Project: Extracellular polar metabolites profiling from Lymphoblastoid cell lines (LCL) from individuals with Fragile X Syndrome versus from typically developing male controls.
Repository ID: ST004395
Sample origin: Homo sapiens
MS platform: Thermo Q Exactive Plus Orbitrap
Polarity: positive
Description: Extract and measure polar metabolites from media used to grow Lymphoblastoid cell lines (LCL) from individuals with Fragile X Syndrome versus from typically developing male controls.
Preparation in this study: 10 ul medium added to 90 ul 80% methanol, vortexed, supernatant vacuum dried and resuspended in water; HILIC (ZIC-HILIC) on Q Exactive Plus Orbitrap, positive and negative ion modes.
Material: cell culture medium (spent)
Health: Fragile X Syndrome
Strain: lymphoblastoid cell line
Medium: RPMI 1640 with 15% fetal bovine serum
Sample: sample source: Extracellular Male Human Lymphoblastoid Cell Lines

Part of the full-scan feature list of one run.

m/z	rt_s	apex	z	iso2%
149.082	640	3.3e4	-	-
195.138	640	2.7e4	-	-
828.086	641	9.0e4	-	-
262.897	641	6.3e4	-	-
827.919	641	4.7e4	2	-
284.879	641	4.3e4	-	-
142.142	641	3.8e4	-	-
136.112	641	3.0e4	-	-
153.091	641	2.3e4	-	-
164.920	643	2.3e5	-	-
130.032	643	4.2e4	-	-
148.087	643	3.1e4	-	-
284.869	644	5.9e4	-	-
183.965	644	5.4e4	-	-
130.154	644	3.8e4	-	-
150.027	644	3.6e4	-	-
104.037	644	3.2e4	-	-
113.060	644	3.2e4	-	-
142.938	646	2.4e5	-	-
267.173	646	2.3e5	1	-
262.887	646	1.5e5	-	-
709.789	646	8.0e4	-	-
160.097	646	4.0e4	-	-
186.196	646	3.8e4	-	-
286.237	646	3.7e4	-	-
150.102	646	3.2e4	-	-
212.105	647	6.4e4	-	-
213.094	647	5.5e4	-	-
388.180	647	4.7e4	-	-
186.008	647	3.9e4	-	-
267.062	647	3.4e4	-	-
104.111	647	3.4e4	-	-
240.142	647	2.9e4	-	-
709.933	649	9.1e4	-	-
212.103	649	7.5e4	-	-
127.123	649	7.0e4	-	-
212.084	649	6.9e4	-	-
405.912	649	6.4e4	-	-
257.153	649	5.4e4	-	-
195.113	649	2.9e4	-	-
